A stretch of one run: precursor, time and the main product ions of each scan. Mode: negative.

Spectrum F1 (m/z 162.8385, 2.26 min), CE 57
```text
78.9621 <7>
80.9308 <7>
83.0249 <7>
162.8386 <999>
```

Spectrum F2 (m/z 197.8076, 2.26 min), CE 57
```text
160.8416 <355>
162.8386 <999>
162.8712 <20>
197.8077 <805>
```

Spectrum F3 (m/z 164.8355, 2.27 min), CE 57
```text
79.9074 <7>
156.9976 <7>
164.8356 <999>
```

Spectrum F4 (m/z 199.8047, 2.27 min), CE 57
```text
162.8385 <741>
164.8357 <667>
199.8047 <999>
```

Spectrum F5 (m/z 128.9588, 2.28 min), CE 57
```text
70.1272 <940>
75.6366 <999>
```

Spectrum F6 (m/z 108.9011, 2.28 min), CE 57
```text
56.6320 <999>
84.0083 <972>
```

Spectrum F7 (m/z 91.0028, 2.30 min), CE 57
```text
50.6812 <953>
75.0544 <999>
81.6618 <888>
```

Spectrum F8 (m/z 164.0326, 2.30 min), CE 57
```text
72.0082 <331>
91.0544 <26>
147.0445 <999>
```

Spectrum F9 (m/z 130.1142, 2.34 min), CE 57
```text
84.0813 <613>
130.1108 <999>
```

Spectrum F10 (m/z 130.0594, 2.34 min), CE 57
```text
84.0811 <999>
113.0601 <800>
```

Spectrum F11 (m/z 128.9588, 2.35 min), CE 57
```text
57.3285 <909>
57.3317 <958>
59.0757 <854>
79.1314 <999>
```

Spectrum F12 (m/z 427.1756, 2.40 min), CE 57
```text
123.0018 <645>
247.1100 <999>
352.4976 <690>
408.4300 <686>
```

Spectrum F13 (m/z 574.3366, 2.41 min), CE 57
```text
75.9646 <248>
114.0553 <281>
118.1468 <206>
299.3077 <233>
359.0607 <242>
416.9404 <273>
574.3337 <999>
```

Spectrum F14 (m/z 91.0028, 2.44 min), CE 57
```text
57.6317 <956>
66.1863 <888>
72.1940 <852>
76.3322 <999>
```

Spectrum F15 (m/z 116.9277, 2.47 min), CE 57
```text
73.0285 <60>
99.9249 <711>
100.9252 <27>
116.9277 <999>
```

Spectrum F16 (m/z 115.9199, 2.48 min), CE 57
```text
99.9249 <764>
104.9369 <29>
115.9199 <999>
```

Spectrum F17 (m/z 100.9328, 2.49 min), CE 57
```text
55.0180 <173>
100.9328 <999>
```

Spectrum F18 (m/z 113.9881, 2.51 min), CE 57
```text
50.4184 <388>
61.2423 <375>
62.4344 <366>
88.1237 <362>
97.9305 <999>
```

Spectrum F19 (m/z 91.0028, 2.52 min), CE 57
```text
54.0071 <851>
54.0854 <886>
54.8958 <779>
55.9268 <898>
64.9547 <855>
71.0469 <999>
78.0883 <839>
82.9541 <942>
85.9646 <953>
86.9679 <823>
```

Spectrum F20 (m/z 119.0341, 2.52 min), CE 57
```text
59.0128 <255>
71.0129 <480>
73.0285 <363>
119.0342 <999>
```

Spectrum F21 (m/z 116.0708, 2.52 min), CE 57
```text
99.9249 <999>
116.0708 <495>
```

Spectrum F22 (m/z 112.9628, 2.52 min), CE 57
```text
55.3324 <718>
57.0025 <769>
61.1641 <714>
109.4632 <999>
```

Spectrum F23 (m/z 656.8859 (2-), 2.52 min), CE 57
```text
102.7124 <258>
112.9846 <999>
248.9601 <425>
302.5591 <516>
1001.6033 <288>
```

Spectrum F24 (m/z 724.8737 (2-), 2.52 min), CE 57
```text
112.9845 <887>
130.7899 <469>
153.2015 <464>
241.6046 <595>
242.3561 <480>
248.9586 <629>
316.9453 <999>
318.6319 <500>
586.9448 <525>
811.6660 <642>
```

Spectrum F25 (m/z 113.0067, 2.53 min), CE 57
```text
50.5122 <541>
54.1173 <537>
68.9948 <999>
84.9901 <681>
```

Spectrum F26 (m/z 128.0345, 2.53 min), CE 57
```text
86.5795 <27>
128.0344 <999>
```

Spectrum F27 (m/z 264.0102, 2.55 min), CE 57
```text
56.5632 <60>
67.3911 <57>
79.4323 <68>
85.7788 <60>
86.2366 <60>
124.2204 <65>
128.0344 <999>
142.7626 <69>
185.1209 <63>
196.0225 <445>
```

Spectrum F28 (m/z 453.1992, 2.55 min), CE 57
```text
112.9848 <999>
128.0344 <143>
180.9727 <288>
213.1235 <64>
239.0681 <57>
248.9604 <468>
278.1656 <61>
397.4099 <60>
453.1983 <289>
```

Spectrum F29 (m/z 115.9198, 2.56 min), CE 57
```text
99.9249 <730>
115.9198 <999>
```

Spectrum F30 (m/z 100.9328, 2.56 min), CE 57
```text
73.0282 <86>
80.0711 <74>
100.9326 <999>
```

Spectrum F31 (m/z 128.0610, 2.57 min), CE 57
```text
82.0289 <999>
84.0445 <764>
103.4952 <678>
```

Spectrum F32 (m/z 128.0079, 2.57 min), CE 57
```text
70.0730 <374>
82.0286 <999>
83.0118 <467>
128.0070 <576>
```

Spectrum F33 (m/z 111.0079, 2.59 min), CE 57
```text
67.0180 <290>
111.0079 <999>
```

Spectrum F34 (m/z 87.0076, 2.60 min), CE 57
```text
50.3266 <431>
73.7385 <446>
73.8058 <487>
87.0077 <999>
```

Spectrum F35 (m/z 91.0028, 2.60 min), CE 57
```text
52.0528 <999>
54.9342 <797>
56.9192 <819>
66.0610 <823>
66.8810 <954>
67.0157 <805>
78.0842 <867>
82.9836 <956>
84.0134 <909>
```

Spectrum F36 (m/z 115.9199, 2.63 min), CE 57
```text
98.9843 <33>
99.9249 <707>
115.9199 <999>
```

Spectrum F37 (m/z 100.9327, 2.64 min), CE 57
```text
50.3451 <155>
59.5356 <153>
100.9328 <999>
```

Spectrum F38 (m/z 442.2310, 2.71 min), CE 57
```text
73.0393 <76>
113.0714 <157>
127.0501 <92>
166.1225 <75>
180.1129 <288>
198.1238 <164>
442.2318 <999>
```

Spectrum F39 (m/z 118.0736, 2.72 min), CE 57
```text
64.9741 <26>
72.0082 <559>
74.0238 <999>
```

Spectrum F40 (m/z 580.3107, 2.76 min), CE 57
```text
94.8888 <184>
110.0968 <205>
446.0363 <187>
580.3123 <999>
```

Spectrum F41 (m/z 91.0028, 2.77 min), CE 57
```text
50.3901 <918>
52.2485 <818>
64.9893 <999>
66.2713 <827>
```

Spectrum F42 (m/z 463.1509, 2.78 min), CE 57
```text
127.0504 <514>
128.0347 <354>
161.0845 <331>
347.1394 <384>
348.1239 <318>
406.7859 <298>
463.1503 <999>
```

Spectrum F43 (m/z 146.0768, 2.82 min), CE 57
```text
102.0552 <999>
128.0345 <406>
```

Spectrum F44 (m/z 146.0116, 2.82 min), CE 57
```text
102.0344 <24>
102.0552 <999>
128.0345 <433>
```

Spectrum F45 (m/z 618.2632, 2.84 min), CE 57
```text
54.9775 <473>
132.9727 <568>
185.2016 <506>
529.2857 <639>
618.2602 <999>
```

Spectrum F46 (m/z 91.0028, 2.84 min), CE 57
```text
69.7833 <999>
```

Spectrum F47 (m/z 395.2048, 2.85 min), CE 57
```text
93.0448 <222>
108.0557 <329>
128.0352 <125>
145.0613 <307>
196.1448 <199>
395.2072 <999>
```

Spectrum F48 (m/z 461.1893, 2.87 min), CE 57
```text
128.0346 <283>
146.0439 <256>
398.0303 <252>
443.1785 <466>
461.1878 <999>
```

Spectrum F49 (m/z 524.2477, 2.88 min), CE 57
```text
73.0423 <903>
135.0649 <878>
201.8046 <999>
446.8662 <890>
```

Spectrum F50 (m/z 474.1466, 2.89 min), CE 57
```text
60.5941 <87>
72.2874 <88>
75.8135 <88>
88.0391 <281>
110.7267 <105>
117.3605 <89>
132.0294 <999>
186.5973 <94>
305.8629 <88>
306.6426 <102>
```

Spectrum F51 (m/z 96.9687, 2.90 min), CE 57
```text
78.9581 <999>
96.9687 <120>
```

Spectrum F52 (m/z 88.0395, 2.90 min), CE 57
```text
53.2309 <35>
88.0395 <999>
```

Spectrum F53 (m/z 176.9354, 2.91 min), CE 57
```text
78.9582 <999>
158.9248 <150>
176.9354 <142>
```

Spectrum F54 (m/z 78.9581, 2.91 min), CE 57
```text
62.9632 <10>
78.9581 <999>
```

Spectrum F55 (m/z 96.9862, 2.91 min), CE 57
```text
78.9581 <999>
```

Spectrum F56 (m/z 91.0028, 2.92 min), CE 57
```text
53.7235 <795>
64.3926 <846>
88.6091 <999>
```

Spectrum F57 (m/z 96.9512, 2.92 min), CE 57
```text
78.9581 <999>
```

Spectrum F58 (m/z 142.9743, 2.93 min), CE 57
```text
67.0850 <937>
113.0442 <821>
116.8569 <999>
```

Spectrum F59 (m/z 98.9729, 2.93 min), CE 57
```text
78.9582 <383>
80.9624 <999>
98.9730 <195>
```

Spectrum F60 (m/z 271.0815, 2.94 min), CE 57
```text
78.9581 <999>
96.9687 <963>
```

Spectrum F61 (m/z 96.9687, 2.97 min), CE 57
```text
78.9582 <999>
96.9687 <108>
```

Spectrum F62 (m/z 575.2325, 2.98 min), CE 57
```text
50.6928 <423>
55.3253 <377>
62.5663 <399>
85.2588 <405>
575.2361 <999>
```

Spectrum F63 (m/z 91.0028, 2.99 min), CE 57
```text
55.6705 <999>
65.8355 <910>
69.0555 <860>
```

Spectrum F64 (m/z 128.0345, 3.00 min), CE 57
```text
53.4694 <75>
128.0347 <999>
```

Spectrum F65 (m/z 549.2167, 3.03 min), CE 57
```text
58.9224 <270>
331.8991 <314>
337.9908 <408>
389.4574 <328>
549.2137 <999>
```

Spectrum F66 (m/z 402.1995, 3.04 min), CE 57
```text
58.6701 <224>
74.2781 <220>
94.1804 <240>
104.9352 <240>
118.4595 <246>
128.0346 <337>
179.4473 <200>
222.7247 <221>
402.1990 <999>
```

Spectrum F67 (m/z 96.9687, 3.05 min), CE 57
```text
78.9581 <999>
96.9688 <119>
```

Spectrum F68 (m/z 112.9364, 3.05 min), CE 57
```text
63.9613 <18>
68.9948 <272>
79.9564 <413>
112.9364 <999>
```

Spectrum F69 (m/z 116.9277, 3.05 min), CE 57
```text
55.4302 <46>
73.0287 <116>
77.7100 <51>
99.9250 <886>
116.9278 <999>
```

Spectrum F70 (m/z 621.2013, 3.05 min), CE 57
```text
57.3289 <985>
119.0725 <810>
134.7856 <805>
152.3495 <781>
433.5888 <776>
477.7396 <999>
```

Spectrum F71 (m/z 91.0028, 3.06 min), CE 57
```text
57.8068 <942>
60.0331 <781>
63.8434 <775>
75.8145 <950>
88.0848 <999>
```

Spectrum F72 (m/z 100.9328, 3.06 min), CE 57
```text
61.2792 <999>
75.8164 <907>
85.7708 <945>
100.9325 <995>
```

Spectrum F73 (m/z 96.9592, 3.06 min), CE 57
```text
78.9582 <145>
79.9565 <204>
96.9592 <999>
```

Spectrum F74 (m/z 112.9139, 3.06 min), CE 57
```text
63.9614 <49>
68.9949 <196>
79.9564 <999>
112.9158 <57>
```

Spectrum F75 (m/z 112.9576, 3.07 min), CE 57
```text
63.9613 <30>
68.9948 <171>
79.9565 <999>
112.9578 <43>
```

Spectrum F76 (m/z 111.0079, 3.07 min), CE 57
```text
94.9167 <282>
111.0080 <999>
```

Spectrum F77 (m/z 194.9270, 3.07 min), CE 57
```text
79.9564 <67>
96.9592 <999>
```

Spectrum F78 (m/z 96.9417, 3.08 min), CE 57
```text
78.9582 <143>
79.9565 <999>
```

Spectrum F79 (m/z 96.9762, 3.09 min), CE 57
```text
78.9582 <169>
79.9565 <999>
```

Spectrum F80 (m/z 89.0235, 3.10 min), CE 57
```text
86.5409 <383>
89.0234 <999>
```

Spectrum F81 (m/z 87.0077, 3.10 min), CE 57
```text
52.6174 <954>
54.6567 <924>
58.4626 <999>
59.3297 <842>
72.0723 <980>
72.8218 <852>
74.2557 <888>
```

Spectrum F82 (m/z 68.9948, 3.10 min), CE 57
```text
64.7799 <69>
68.9948 <999>
```

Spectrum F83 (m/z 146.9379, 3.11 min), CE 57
```text
87.0079 <543>
88.5890 <525>
97.0102 <559>
98.5214 <495>
102.9479 <999>
113.2608 <555>
```

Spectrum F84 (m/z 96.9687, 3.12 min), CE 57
```text
78.9582 <999>
79.9565 <463>
```

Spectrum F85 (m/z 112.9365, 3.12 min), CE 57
```text
68.9949 <999>
79.9565 <63>
112.9364 <174>
```

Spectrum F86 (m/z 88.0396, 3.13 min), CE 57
```text
56.8333 <420>
88.0392 <999>
```

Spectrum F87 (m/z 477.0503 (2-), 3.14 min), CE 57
```text
78.9577 <997>
91.1688 <999>
102.6023 <810>
164.2976 <944>
210.6180 <866>
332.5369 <771>
334.2574 <815>
340.2611 <774>
408.5061 <965>
905.4629 <907>
```

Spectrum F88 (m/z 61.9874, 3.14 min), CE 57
```text
54.4064 <47>
61.9874 <999>
```

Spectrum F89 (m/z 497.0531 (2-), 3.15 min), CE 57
```text
175.2824 <819>
278.1573 <840>
378.2295 <999>
```

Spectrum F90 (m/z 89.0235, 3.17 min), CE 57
```text
89.0234 <999>
```

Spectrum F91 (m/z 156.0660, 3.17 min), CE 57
```text
82.8583 <438>
84.2525 <549>
95.0052 <402>
125.4882 <439>
156.0660 <999>
```

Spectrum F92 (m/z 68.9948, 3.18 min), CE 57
```text
52.6580 <64>
68.9948 <999>
```

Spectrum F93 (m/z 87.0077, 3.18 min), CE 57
```text
61.3393 <999>
79.6436 <889>
```

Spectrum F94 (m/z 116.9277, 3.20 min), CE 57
```text
73.0282 <106>
99.9250 <768>
112.0567 <42>
116.9277 <999>
```

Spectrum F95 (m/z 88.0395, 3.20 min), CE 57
```text
88.0395 <999>
```

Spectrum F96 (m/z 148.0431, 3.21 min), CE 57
```text
57.8192 <751>
70.2312 <693>
134.7872 <999>
```

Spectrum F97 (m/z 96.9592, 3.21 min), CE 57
```text
78.9582 <999>
79.9563 <41>
96.9590 <241>
```

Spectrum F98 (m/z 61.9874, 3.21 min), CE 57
```text
52.0732 <38>
54.5093 <41>
61.9874 <999>
```

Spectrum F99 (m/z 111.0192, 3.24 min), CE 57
```text
67.0183 <923>
80.9336 <821>
111.0191 <999>
```

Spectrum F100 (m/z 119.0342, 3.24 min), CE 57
```text
51.0713 <868>
68.9503 <833>
119.0346 <999>
```

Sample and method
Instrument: Thermo Q Exactive HF hybrid Orbitrap
Material: bacterial growth medium
Treatment: Acebutololhydrochloride
Medium: Brain Heart Infusion
Dose: 20 µM
Run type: medium control
Sample: sample source: bacterial growth media
Title: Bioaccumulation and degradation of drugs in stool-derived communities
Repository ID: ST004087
